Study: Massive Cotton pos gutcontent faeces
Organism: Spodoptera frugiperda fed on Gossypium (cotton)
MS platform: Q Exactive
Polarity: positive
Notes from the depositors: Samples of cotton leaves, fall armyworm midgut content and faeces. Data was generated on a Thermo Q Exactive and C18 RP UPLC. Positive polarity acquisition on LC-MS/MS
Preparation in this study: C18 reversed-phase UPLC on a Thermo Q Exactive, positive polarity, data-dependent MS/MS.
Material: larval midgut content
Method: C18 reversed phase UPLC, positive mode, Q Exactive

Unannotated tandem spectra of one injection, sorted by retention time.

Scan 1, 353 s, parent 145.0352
vs above 60% of base peak	122.020
s 25-60%	121.967
m 5-25%	104.009
w below 5%	62.930,93.037,103.956

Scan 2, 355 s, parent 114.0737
vs above 60% of base peak	72.938,73.047,91.058
m 5-25%	71.030,90.948,91.001
w below 5%	79.055,96.081,100.006,108.959

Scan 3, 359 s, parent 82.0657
vs above 60% of base peak	71.030
s 25-60%	62.025
m 5-25%	53.003,80.035

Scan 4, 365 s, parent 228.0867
vs above 60% of base peak	163.940
s 25-60%	128.951,181.951,186.956
m 5-25%	105.935,135.946,154.050,155.058,196.061,228.087

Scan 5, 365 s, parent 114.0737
vs above 60% of base peak	73.047,91.058
s 25-60%	72.938
m 5-25%	71.030,90.948,91.001
w below 5%	69.070,79.055,96.081

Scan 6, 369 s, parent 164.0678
vs above 60% of base peak	100.025
s 25-60%	82.014,118.035
m 5-25%	122.020,123.041,141.051
w below 5%	76.948,130.060,136.048,164.071

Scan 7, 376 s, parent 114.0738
vs above 60% of base peak	73.048,91.058
s 25-60%	72.938
m 5-25%	71.030,90.948,91.001
w below 5%	62.025,72.082,79.055,96.081

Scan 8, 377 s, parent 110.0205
vs above 60% of base peak	77.999,87.005
w below 5%	68.994,72.938

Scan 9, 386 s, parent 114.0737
vs above 60% of base peak	73.047,91.058
m 5-25%	71.030,72.938,90.948,91.001
w below 5%	95.994,96.081,100.006

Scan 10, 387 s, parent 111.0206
vs above 60% of base peak	88.005
m 5-25%	79.000,79.019,97.010
w below 5%	56.966,60.045,87.005

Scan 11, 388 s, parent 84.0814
vs above 60% of base peak	56.050,84.081
s 25-60%	52.060,53.003

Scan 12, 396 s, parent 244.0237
vs above 60% of base peak	179.981,197.992
m 5-25%	82.014,100.025,128.951,130.967,161.970,162.008,202.997,221.007

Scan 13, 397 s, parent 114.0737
vs above 60% of base peak	73.047,91.058
m 5-25%	71.030,72.938,90.948,91.001
w below 5%	62.025,79.055

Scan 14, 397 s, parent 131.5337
vs above 60% of base peak	88.005,122.019
m 5-25%	79.000,79.018,91.058,97.010,99.004,100.015,104.009,115.964

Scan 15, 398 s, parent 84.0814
vs above 60% of base peak	56.050,84.081
m 5-25%	59.079

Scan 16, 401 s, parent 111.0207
vs above 60% of base peak	88.005
m 5-25%	79.000,79.019,97.010
w below 5%	56.966,60.045,70.013,77.999,87.004

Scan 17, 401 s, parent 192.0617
vs above 60% of base peak	128.020
m 5-25%	100.025,110.009,123.965,146.030,168.941,169.035
w below 5%	68.983,82.014,151.035

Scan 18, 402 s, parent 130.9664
vs above 60% of base peak	88.005
m 5-25%	71.930,75.027,79.000,79.018,89.940,97.010,107.951,125.961,130.967

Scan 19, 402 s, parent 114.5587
vs above 60% of base peak	73.047,91.058
s 25-60%	71.030
m 5-25%	62.024,69.070,74.047,74.051,91.001,92.058
w below 5%	72.081

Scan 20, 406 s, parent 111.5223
vs above 60% of base peak	88.005,89.003
m 5-25%	56.965,79.000,79.019,79.997,97.010,98.008
w below 5%	60.045

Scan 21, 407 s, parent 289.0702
vs above 60% of base peak	245.045
s 25-60%	289.071
m 5-25%	163.039,237.908,265.903
w below 5%	76.924,93.046,99.016,138.056,221.903

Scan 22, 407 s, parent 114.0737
vs above 60% of base peak	73.047,91.058
m 5-25%	71.030,72.938,91.001
w below 5%	62.024,69.070,79.055,90.948,96.081

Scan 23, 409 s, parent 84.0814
vs above 60% of base peak	84.081
s 25-60%	56.050
m 5-25%	61.919,63.067

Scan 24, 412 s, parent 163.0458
vs above 60% of base peak	140.030,163.046
s 25-60%	135.044,145.029
m 5-25%	117.034,122.020,139.982
w below 5%	57.071,89.039,138.034

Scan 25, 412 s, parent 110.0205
vs above 60% of base peak	77.999,87.005
w below 5%	72.938

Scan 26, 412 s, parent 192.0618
vs above 60% of base peak	128.020
m 5-25%	82.015,100.025,110.009,123.965,146.030,151.036,169.035
w below 5%	86.994,168.940

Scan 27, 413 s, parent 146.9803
vs above 60% of base peak	119.049
s 25-60%	123.965,124.015
m 5-25%	91.055
w below 5%	64.928,100.113,105.954,146.980

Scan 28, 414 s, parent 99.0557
vs above 60% of base peak	99.056
s 25-60%	72.045,88.005
m 5-25%	56.966,65.029,77.999

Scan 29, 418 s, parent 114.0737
vs above 60% of base peak	73.047,91.058
m 5-25%	71.030,72.081,72.938,90.948,91.001
w below 5%	62.024,70.066,79.055

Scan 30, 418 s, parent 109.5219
vs above 60% of base peak	77.999,87.005
w below 5%	72.938,77.002,86.007

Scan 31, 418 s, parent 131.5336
vs above 60% of base peak	88.005
s 25-60%	122.020
m 5-25%	79.000,79.018,91.058,97.010,99.004,115.965
w below 5%	80.993,86.890

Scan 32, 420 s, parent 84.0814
vs above 60% of base peak	56.050,84.081
s 25-60%	55.909,57.913

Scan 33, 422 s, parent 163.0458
vs above 60% of base peak	140.030,163.046
s 25-60%	135.044
m 5-25%	89.060,117.034,122.020,139.982,145.029
w below 5%	57.071,138.034

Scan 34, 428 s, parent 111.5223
vs above 60% of base peak	88.005,89.003
m 5-25%	56.966,79.000,79.997,97.010,98.008
w below 5%	60.045,79.019

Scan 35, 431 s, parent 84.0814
vs above 60% of base peak	56.050,84.081

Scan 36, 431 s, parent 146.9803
vs above 60% of base peak	119.049
s 25-60%	91.055,123.965,124.015
w below 5%	64.928,105.954,122.020,142.025

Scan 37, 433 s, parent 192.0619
vs above 60% of base peak	128.020
s 25-60%	110.009
m 5-25%	82.014,123.965,146.030,151.036,169.035
w below 5%	86.993,100.025,168.940

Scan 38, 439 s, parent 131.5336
vs above 60% of base peak	88.005
s 25-60%	122.020
m 5-25%	78.999,79.018,97.010,99.004,115.965
w below 5%	91.058,104.009,116.972

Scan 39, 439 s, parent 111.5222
vs above 60% of base peak	88.005,89.003
m 5-25%	56.965,79.000,79.019,79.997,97.010,98.008
w below 5%	60.045,80.035

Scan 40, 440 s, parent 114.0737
vs above 60% of base peak	73.047,91.058
m 5-25%	71.030,72.938,91.001
w below 5%	62.025,75.027,90.948

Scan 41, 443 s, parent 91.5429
vs above 60% of base peak	65.039
m 5-25%	52.600,72.415,72.750,73.562

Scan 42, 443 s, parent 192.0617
vs above 60% of base peak	128.020
s 25-60%	110.009
m 5-25%	68.983,82.014,100.025,123.965,146.030,151.036,168.940,169.035

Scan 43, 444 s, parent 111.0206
vs above 60% of base peak	88.005
m 5-25%	79.000,79.018,97.010
w below 5%	56.965,60.045

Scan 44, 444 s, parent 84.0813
vs above 60% of base peak	56.050,84.081

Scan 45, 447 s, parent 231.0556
vs above 60% of base peak	147.044
s 25-60%	143.019
m 5-25%	63.066,119.050,128.951,148.047,161.030,179.898,184.045,192.961

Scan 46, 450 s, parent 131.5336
vs above 60% of base peak	88.005
s 25-60%	122.020
m 5-25%	79.000,79.018,88.024,97.010,99.004,111.020,115.964
w below 5%	80.993

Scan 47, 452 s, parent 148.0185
vs above 60% of base peak	120.053
m 5-25%	92.058,97.008,101.922,119.049,130.008,143.119,148.018

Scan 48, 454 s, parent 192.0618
vs above 60% of base peak	128.020
s 25-60%	110.009
m 5-25%	82.014,100.025,123.965,146.030,169.035
w below 5%	151.035,166.987,168.940

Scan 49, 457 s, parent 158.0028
vs above 60% of base peak	106.992,125.003
m 5-25%	78.998,97.008,115.964
w below 5%	70.066,112.076,116.968,130.008,158.003

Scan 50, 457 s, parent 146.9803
vs above 60% of base peak	119.049
s 25-60%	124.015
m 5-25%	91.055,123.965
w below 5%	64.928,105.954

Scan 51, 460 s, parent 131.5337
vs above 60% of base peak	88.005
s 25-60%	122.020
m 5-25%	79.000,79.019,97.010,99.004,100.015,115.964
w below 5%	93.037,116.972

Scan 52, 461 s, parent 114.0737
vs above 60% of base peak	73.048,91.058
m 5-25%	62.025,71.030,114.074
w below 5%	72.938,75.027,91.001

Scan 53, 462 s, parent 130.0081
vs above 60% of base peak	97.008
s 25-60%	78.998,120.024
m 5-25%	53.936,57.039,85.007,102.014,130.008

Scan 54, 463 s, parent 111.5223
vs above 60% of base peak	88.005,89.003
m 5-25%	79.000,79.018,79.997,97.010,98.008
w below 5%	56.965,60.045

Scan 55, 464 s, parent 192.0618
vs above 60% of base peak	128.019
s 25-60%	110.009
m 5-25%	82.014,100.025,123.965,146.030,151.035
w below 5%	151.024,168.940,169.035

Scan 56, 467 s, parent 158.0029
vs above 60% of base peak	106.992,125.003
m 5-25%	78.998,97.008,115.964
w below 5%	74.938,112.076,116.967,148.018,158.003

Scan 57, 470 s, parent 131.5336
vs above 60% of base peak	88.005
s 25-60%	122.020
m 5-25%	79.000,79.019,91.058,97.010,99.004,115.964
w below 5%	73.048,111.021

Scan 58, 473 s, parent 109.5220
vs above 60% of base peak	77.999,87.005
w below 5%	86.007

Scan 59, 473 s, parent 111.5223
vs above 60% of base peak	88.005,89.003
m 5-25%	56.965,79.000,79.997,97.010,98.008
w below 5%	60.045,79.018,80.035

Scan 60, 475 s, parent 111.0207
vs above 60% of base peak	88.005
m 5-25%	79.000,79.019,97.010
w below 5%	56.966,60.045

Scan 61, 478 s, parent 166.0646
vs above 60% of base peak	102.022,142.967
s 25-60%	84.012
m 5-25%	64.001,120.033,120.081,125.039,129.828,143.049,148.019

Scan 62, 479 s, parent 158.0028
vs above 60% of base peak	106.992,125.003
m 5-25%	78.998,97.008,115.964
w below 5%	63.003,112.076,116.968,130.008,158.003

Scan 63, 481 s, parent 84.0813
vs above 60% of base peak	56.050,84.081
m 5-25%	60.967

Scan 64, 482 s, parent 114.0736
vs above 60% of base peak	73.047,91.058
m 5-25%	71.030,72.938,114.074
w below 5%	62.025,75.027,81.996,91.001

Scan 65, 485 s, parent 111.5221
vs above 60% of base peak	88.005
s 25-60%	89.003
m 5-25%	56.965,79.000,79.997,97.010,98.008
w below 5%	60.045,79.018,80.035

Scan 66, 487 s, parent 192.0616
vs above 60% of base peak	128.020
s 25-60%	110.009
m 5-25%	82.014,100.025,123.965,146.030,151.036,169.035
w below 5%	86.993,168.940

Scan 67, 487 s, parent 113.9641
vs above 60% of base peak	73.047,91.058
m 5-25%	71.030,72.938
w below 5%	62.025,91.001

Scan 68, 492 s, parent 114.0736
vs above 60% of base peak	73.047,91.058
m 5-25%	71.030,72.938,114.074
w below 5%	62.025,81.996,91.001

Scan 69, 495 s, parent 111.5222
vs above 60% of base peak	88.005
s 25-60%	89.003
m 5-25%	79.000,79.018,79.997,97.010,98.008
w below 5%	56.965,60.045,80.035

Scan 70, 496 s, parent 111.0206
vs above 60% of base peak	88.005
m 5-25%	79.000,79.018,97.010
w below 5%	56.966

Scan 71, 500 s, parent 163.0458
vs above 60% of base peak	140.030,163.046
m 5-25%	122.020,139.982
w below 5%	57.071,89.060,107.071,131.049,132.081,135.044

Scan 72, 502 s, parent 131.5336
vs above 60% of base peak	88.005
m 5-25%	79.000,79.018,97.010,99.004,115.964,122.020
w below 5%	80.993,104.009,116.972

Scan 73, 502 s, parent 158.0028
vs above 60% of base peak	106.992,125.003
m 5-25%	78.998,97.008,115.964,116.968,158.003
w below 5%	74.938,112.076,130.008

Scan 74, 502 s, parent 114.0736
vs above 60% of base peak	73.047,91.058
m 5-25%	62.025,71.030,72.938,91.001,114.074
w below 5%	75.027,90.948

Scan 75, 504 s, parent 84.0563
vs above 60% of base peak	84.056
m 5-25%	56.050,56.052

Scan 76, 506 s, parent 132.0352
vs above 60% of base peak	88.005,89.003
s 25-60%	122.020
m 5-25%	78.999,79.019,97.010,98.008,99.004,115.964,117.960

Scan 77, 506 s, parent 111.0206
vs above 60% of base peak	88.005
m 5-25%	79.000,97.010
w below 5%	56.966,60.045,79.019

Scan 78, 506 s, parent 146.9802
vs above 60% of base peak	119.049,123.965,124.015
m 5-25%	55.903,64.928,91.055,105.954,142.025
w below 5%	74.981,127.007

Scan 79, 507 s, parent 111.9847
vs above 60% of base peak	89.003
m 5-25%	79.997,88.005,98.008
w below 5%	70.066,80.035,89.040

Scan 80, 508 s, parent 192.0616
vs above 60% of base peak	128.020
s 25-60%	110.009
m 5-25%	82.014,86.993,100.025,123.965,146.030,151.035,169.035
w below 5%	148.977

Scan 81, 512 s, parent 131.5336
vs above 60% of base peak	88.005
m 5-25%	79.000,79.019,97.010,99.004,115.964,122.020
w below 5%	111.021,116.972

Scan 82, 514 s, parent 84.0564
vs above 60% of base peak	84.056
s 25-60%	56.050
m 5-25%	80.943

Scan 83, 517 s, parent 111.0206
vs above 60% of base peak	88.005
m 5-25%	79.000,97.010
w below 5%	56.965,60.045,79.018

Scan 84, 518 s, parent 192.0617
vs above 60% of base peak	128.020
s 25-60%	110.009
m 5-25%	82.014,100.025,146.030,151.035
w below 5%	123.965,148.977,168.940,169.035

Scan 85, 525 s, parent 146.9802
vs above 60% of base peak	123.965,124.015
s 25-60%	119.049
m 5-25%	64.928,91.055,105.954,146.981
w below 5%	54.945,139.130

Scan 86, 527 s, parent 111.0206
vs above 60% of base peak	88.005
m 5-25%	56.966,79.000,97.010
w below 5%	60.045,79.019

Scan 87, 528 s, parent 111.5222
vs above 60% of base peak	88.005
s 25-60%	89.003
m 5-25%	56.965,79.000,79.997,97.010,98.008
w below 5%	60.045,79.018,91.006

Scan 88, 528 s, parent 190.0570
vs above 60% of base peak	128.020
s 25-60%	110.009
m 5-25%	82.014,100.025,123.965,146.030,151.036,169.035
w below 5%	68.983,105.004

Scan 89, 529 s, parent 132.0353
vs above 60% of base peak	88.005
s 25-60%	89.003,122.020
m 5-25%	79.000,79.018,79.997,97.010,98.008,99.004,115.965

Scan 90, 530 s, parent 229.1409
vs above 60% of base peak	229.141
s 25-60%	163.940
m 5-25%	55.935,105.935,128.951,164.941,181.951,182.953,186.956,187.960

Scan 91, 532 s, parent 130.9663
vs above 60% of base peak	88.005
m 5-25%	79.000,79.019,89.941,93.037,97.010,107.951,111.021,115.964,125.961

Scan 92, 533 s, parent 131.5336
vs above 60% of base peak	88.005
m 5-25%	79.000,79.019,97.010,115.964,122.020
w below 5%	56.965,99.004,100.014,111.021

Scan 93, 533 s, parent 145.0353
vs above 60% of base peak	122.020
s 25-60%	121.966
m 5-25%	104.009
w below 5%	60.987,62.930,103.956,145.035

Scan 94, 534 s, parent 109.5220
vs above 60% of base peak	77.999,87.005
w below 5%	74.998,77.002,86.007,89.009

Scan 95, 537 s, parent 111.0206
vs above 60% of base peak	88.005
m 5-25%	79.000,79.019,97.010
w below 5%	56.965

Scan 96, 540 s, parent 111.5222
vs above 60% of base peak	88.005,89.003
s 25-60%	79.000
m 5-25%	79.997,97.010,98.008
w below 5%	56.966,60.045,72.914,79.019

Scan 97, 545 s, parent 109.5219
vs above 60% of base peak	77.999,87.005
w below 5%	72.938,74.998,77.002,86.007

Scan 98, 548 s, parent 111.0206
vs above 60% of base peak	88.005
m 5-25%	79.000,97.010
w below 5%	56.965,60.045,79.018

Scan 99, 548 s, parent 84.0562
vs above 60% of base peak	84.056
s 25-60%	56.050
m 5-25%	53.961

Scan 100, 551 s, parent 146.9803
vs above 60% of base peak	123.965,124.015
s 25-60%	119.049
m 5-25%	64.928,76.908,105.954,111.125,142.026
w below 5%	81.873,119.122

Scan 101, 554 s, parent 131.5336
vs above 60% of base peak	88.005
m 5-25%	79.000,79.019,97.010,111.021,115.965,122.019
w below 5%	56.965,99.004,116.973

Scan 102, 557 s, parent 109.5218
vs above 60% of base peak	77.999,87.005
w below 5%	68.994,74.998,77.002,86.007

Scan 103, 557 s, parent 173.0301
vs above 60% of base peak	150.014
s 25-60%	122.020,132.004
m 5-25%	104.009,173.030
w below 5%	80.993,99.004,130.967,148.977,149.980

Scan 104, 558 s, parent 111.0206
vs above 60% of base peak	88.005
m 5-25%	79.000,79.018,97.010
w below 5%	56.965,60.045

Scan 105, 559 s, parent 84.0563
vs above 60% of base peak	84.056
s 25-60%	56.050
w below 5%	56.027,56.074

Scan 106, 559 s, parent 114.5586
vs above 60% of base peak	71.030
s 25-60%	62.025
m 5-25%	73.047,80.035,82.995,91.001,91.058

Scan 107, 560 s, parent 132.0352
vs above 60% of base peak	88.005,89.003
s 25-60%	122.019
m 5-25%	79.000,79.997,97.010,98.008,99.004,100.014,115.964

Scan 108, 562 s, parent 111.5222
vs above 60% of base peak	88.005,89.003
m 5-25%	79.000,79.019,79.997,97.010,98.008
w below 5%	56.966,60.045,80.035

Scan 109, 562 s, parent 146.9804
vs above 60% of base peak	123.965,124.015
m 5-25%	64.928,105.955,119.049,119.086,146.981
w below 5%	50.024,51.995,71.978

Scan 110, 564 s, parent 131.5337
vs above 60% of base peak	88.005
m 5-25%	79.000,97.010,115.965,122.020
w below 5%	79.019,99.003,100.014,111.020,116.972

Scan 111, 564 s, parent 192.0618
vs above 60% of base peak	128.020
s 25-60%	110.009
m 5-25%	82.014,100.025,123.964,146.030,151.036,169.035
w below 5%	68.983,86.993

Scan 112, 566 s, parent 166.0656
vs above 60% of base peak	102.022,142.967
s 25-60%	84.012
m 5-25%	120.033,124.957,125.038,143.048
w below 5%	58.073,119.121,127.982

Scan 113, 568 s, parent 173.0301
vs above 60% of base peak	150.014
s 25-60%	122.020,132.004
m 5-25%	104.009,173.030
w below 5%	80.993,99.004,130.967,148.977,149.977

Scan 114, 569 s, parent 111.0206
vs above 60% of base peak	88.005
m 5-25%	79.000,97.010
w below 5%	56.966,79.019

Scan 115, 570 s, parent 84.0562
vs above 60% of base peak	84.056
s 25-60%	56.050
w below 5%	77.968

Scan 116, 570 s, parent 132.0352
vs above 60% of base peak	88.005
s 25-60%	89.003,122.020
m 5-25%	79.000,79.997,97.010,98.008,99.004,115.964
w below 5%	111.021

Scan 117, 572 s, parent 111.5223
vs above 60% of base peak	88.005
s 25-60%	89.003
m 5-25%	79.000,79.997,97.010,98.008
w below 5%	56.965,60.045,79.019

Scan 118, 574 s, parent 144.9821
vs above 60% of base peak	122.020
s 25-60%	121.966
m 5-25%	62.930,103.956,104.009
w below 5%	144.982
